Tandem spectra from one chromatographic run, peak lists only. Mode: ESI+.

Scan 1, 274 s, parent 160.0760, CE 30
```
55.934;9%
96.961;4%
114.971;18%
115.974;4%
117.960;4%
132.859;3%
135.946;6%
160.076;100%
```

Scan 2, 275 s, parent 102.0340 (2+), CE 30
```
56.965;26%
59.060;14%
67.510;12%
70.013;29%
79.018;100%
81.521;25%
88.023;23%
90.526;71%
99.531;12%
102.034;52%
```

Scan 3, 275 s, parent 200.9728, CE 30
```
63.035;71%
114.971;100%
132.012;79%
```

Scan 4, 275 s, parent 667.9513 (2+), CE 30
```
144.800;49%
184.171;96%
202.109;100%
357.025;46%
395.835;46%
426.270;51%
517.361;75%
567.363;59%
667.955;97%
1151.751;84%
```

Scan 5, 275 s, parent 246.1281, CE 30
```
59.906;5%
66.884;4%
124.087;15%
148.176;4%
246.128;100%
```

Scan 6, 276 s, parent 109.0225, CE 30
```
42.034;18%
77.999;34%
86.007;10%
87.004;100%
96.010;4%
```

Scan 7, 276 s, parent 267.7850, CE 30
```
143.094;46%
158.992;30%
193.139;90%
202.107;100%
233.303;38%
265.658;30%
```

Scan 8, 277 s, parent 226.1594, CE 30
```
57.070;8%
66.440;7%
67.644;6%
85.746;6%
97.719;6%
226.160;100%
```

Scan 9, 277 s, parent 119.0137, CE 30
```
58.065;9%
59.073;22%
72.081;100%
```

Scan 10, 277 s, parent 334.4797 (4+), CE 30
```
143.095;43%
173.319;28%
193.139;28%
202.108;100%
224.437;26%
241.529;25%
274.372;24%
285.184;44%
302.199;36%
474.495;27%
```

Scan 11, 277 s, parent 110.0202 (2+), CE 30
```
77.999;44%
87.004;100%
88.004;7%
89.507;49%
98.512;54%
99.512;7%
110.020;39%
113.964;28%
131.974;14%
154.990;8%
```

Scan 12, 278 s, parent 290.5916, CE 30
```
76.884;43%
81.070;65%
123.117;96%
143.094;67%
202.108;100%
282.938;56%
```

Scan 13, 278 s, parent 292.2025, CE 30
```
53.967;9%
54.930;8%
57.070;9%
195.898;8%
202.109;8%
208.145;10%
209.129;22%
218.129;10%
292.203;100%
```

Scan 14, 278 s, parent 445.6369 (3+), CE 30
```
202.108;100%
220.516;46%
334.729;72%
368.555;60%
485.279;61%
585.373;92%
```

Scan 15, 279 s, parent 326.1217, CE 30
```
64.971;20%
213.841;20%
294.097;30%
326.120;100%
```

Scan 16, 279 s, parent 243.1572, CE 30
```
195.984;4%
243.157;100%
```

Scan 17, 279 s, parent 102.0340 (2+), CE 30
```
56.965;31%
59.060;15%
67.510;13%
70.013;31%
79.018;100%
81.521;30%
88.023;23%
90.526;78%
99.531;14%
102.034;62%
```

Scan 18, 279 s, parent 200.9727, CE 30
```
51.412;69%
61.254;76%
73.625;75%
75.100;100%
80.524;78%
80.851;65%
86.156;86%
165.067;75%
190.396;78%
```

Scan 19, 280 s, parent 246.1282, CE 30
```
91.951;3%
106.029;3%
124.087;15%
165.189;3%
246.128;100%
```

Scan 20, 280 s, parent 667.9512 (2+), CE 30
```
184.171;100%
196.015;41%
202.108;67%
376.266;56%
380.984;45%
385.273;60%
388.200;41%
486.963;44%
667.955;58%
868.568;75%
```

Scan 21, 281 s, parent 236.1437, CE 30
```
54.182;4%
57.070;5%
64.471;5%
86.097;57%
115.401;5%
143.423;4%
236.144;100%
```

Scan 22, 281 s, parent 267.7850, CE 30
```
143.094;47%
183.088;36%
193.139;37%
202.108;100%
```

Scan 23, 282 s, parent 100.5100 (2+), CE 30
```
59.060;100%
60.045;10%
65.720;6%
70.013;8%
79.018;27%
83.602;6%
88.024;10%
90.526;8%
111.896;7%
128.337;6%
```

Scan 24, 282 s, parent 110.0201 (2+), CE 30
```
77.999;42%
87.004;100%
88.004;7%
89.507;52%
98.512;58%
99.512;8%
110.020;43%
113.964;27%
131.974;14%
154.990;8%
```

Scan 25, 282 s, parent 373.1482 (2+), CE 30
```
94.124;16%
174.969;100%
224.637;15%
234.991;23%
237.123;16%
433.269;17%
```

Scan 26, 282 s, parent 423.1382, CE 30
```
94.605;11%
147.358;13%
152.232;12%
199.321;13%
363.116;15%
423.137;100%
```

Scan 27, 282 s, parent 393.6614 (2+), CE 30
```
96.121;14%
172.973;19%
174.953;17%
174.969;100%
176.969;17%
202.106;20%
234.991;21%
251.001;15%
703.507;18%
```

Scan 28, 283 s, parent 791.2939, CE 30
```
281.154;18%
282.162;12%
299.164;18%
433.275;10%
487.195;13%
505.204;100%
506.208;27%
523.211;18%
549.233;11%
565.223;13%
```

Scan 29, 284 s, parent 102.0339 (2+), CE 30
```
56.965;22%
58.505;8%
59.061;11%
67.510;11%
70.013;36%
79.018;100%
81.521;11%
88.023;24%
90.526;35%
99.531;6%
```

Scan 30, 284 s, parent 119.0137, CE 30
```
57.011;5%
58.065;11%
59.073;21%
72.081;100%
```

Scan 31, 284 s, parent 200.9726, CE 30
```
57.070;65%
68.951;74%
114.971;100%
```

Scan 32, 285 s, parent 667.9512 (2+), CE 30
```
184.170;100%
202.109;71%
284.186;63%
375.769;55%
385.270;91%
476.319;73%
517.354;75%
667.954;66%
868.552;70%
1151.732;69%
```

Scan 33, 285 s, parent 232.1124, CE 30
```
111.858;5%
112.335;4%
137.487;4%
222.586;4%
232.113;100%
```

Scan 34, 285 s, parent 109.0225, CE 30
```
42.034;22%
77.999;37%
86.007;10%
87.004;100%
109.023;4%
```

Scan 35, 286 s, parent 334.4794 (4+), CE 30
```
142.410;50%
179.971;49%
202.109;100%
228.233;55%
465.619;50%
```

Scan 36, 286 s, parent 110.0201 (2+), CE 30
```
77.999;46%
87.004;100%
88.004;6%
89.507;54%
98.512;57%
99.512;7%
110.020;42%
113.964;27%
131.974;15%
154.990;8%
```

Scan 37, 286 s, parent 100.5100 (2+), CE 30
```
48.449;6%
58.246;5%
59.060;100%
60.044;7%
70.013;7%
79.018;26%
79.612;5%
85.343;6%
88.023;7%
```

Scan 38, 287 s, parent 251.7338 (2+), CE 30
```
57.070;36%
58.065;11%
159.127;15%
195.671;100%
196.172;25%
251.734;14%
373.308;30%
374.312;9%
390.335;37%
391.337;11%
```

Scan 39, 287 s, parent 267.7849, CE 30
```
71.093;38%
81.070;65%
102.091;73%
123.117;84%
136.062;58%
143.095;39%
202.108;100%
```

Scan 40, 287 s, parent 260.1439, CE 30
```
100.927;6%
150.228;8%
260.144;100%
```

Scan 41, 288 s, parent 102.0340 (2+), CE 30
```
56.965;29%
59.061;21%
67.510;12%
70.013;29%
79.018;100%
81.521;29%
88.023;21%
90.526;78%
99.531;12%
102.034;69%
```

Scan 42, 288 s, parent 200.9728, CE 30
```
67.054;75%
71.049;35%
81.070;99%
85.065;35%
95.086;100%
102.092;35%
114.972;45%
155.150;33%
```

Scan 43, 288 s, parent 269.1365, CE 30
```
150.191;13%
182.817;14%
269.138;100%
```

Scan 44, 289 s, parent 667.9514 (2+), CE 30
```
184.169;100%
199.273;68%
204.623;75%
285.186;69%
369.502;78%
868.570;88%
870.105;90%
```

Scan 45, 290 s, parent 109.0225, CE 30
```
42.034;22%
77.999;37%
86.007;9%
87.004;100%
109.023;5%
```

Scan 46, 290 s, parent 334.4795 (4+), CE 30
```
202.108;100%
249.452;52%
261.539;52%
302.198;53%
```

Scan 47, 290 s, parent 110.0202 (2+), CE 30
```
77.999;43%
87.004;100%
88.004;7%
89.507;51%
98.512;59%
99.512;8%
110.020;43%
113.964;26%
131.974;14%
154.990;8%
```

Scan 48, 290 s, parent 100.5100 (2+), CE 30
```
55.054;7%
56.965;7%
59.060;100%
60.045;9%
69.593;5%
74.897;5%
79.018;19%
90.526;7%
125.326;6%
145.590;5%
```

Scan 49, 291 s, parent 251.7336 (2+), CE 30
```
57.070;58%
63.607;27%
70.736;30%
121.912;29%
193.085;38%
195.671;100%
196.172;39%
349.378;30%
445.225;27%
488.536;35%
```

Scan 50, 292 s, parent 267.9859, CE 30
```
58.061;29%
81.070;45%
85.065;55%
102.091;58%
123.117;60%
197.115;100%
202.108;61%
205.895;38%
```

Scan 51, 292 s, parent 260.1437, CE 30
```
119.101;7%
151.872;9%
242.250;13%
255.936;7%
260.144;100%
```

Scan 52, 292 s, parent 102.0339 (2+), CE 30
```
56.965;32%
59.060;26%
67.510;13%
70.013;32%
79.018;100%
81.521;34%
88.023;22%
90.526;84%
102.034;80%
122.547;13%
```

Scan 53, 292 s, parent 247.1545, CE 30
```
124.087;100%
128.974;15%
```

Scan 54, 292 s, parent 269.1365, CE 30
```
51.675;7%
74.637;7%
87.263;8%
91.483;7%
187.007;7%
197.115;16%
269.137;100%
```

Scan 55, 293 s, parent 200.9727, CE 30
```
53.982;55%
114.972;58%
184.034;100%
```

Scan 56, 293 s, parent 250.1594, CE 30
```
51.672;11%
69.502;10%
84.866;10%
250.159;100%
```

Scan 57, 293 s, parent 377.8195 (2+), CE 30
```
123.118;20%
184.133;49%
234.178;100%
234.680;22%
302.196;21%
```

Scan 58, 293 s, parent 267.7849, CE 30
```
81.070;52%
83.985;34%
102.091;100%
123.117;89%
143.095;52%
182.816;35%
197.115;53%
198.200;40%
202.108;100%
230.099;37%
```

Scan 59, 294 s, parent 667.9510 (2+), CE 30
```
184.168;100%
284.190;91%
285.185;75%
334.728;100%
385.276;81%
809.079;69%
868.556;84%
```

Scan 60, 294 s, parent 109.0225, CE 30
```
42.034;24%
77.999;39%
86.006;10%
87.004;100%
96.009;4%
109.023;5%
```

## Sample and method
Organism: Staphylococcus xylosus
Mass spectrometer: Thermo Orbitrap Exploris 120
Group: psychrophile
Method: positive ion mode
Material: sterilized milk culture
Strain: isolate E63
Treatment: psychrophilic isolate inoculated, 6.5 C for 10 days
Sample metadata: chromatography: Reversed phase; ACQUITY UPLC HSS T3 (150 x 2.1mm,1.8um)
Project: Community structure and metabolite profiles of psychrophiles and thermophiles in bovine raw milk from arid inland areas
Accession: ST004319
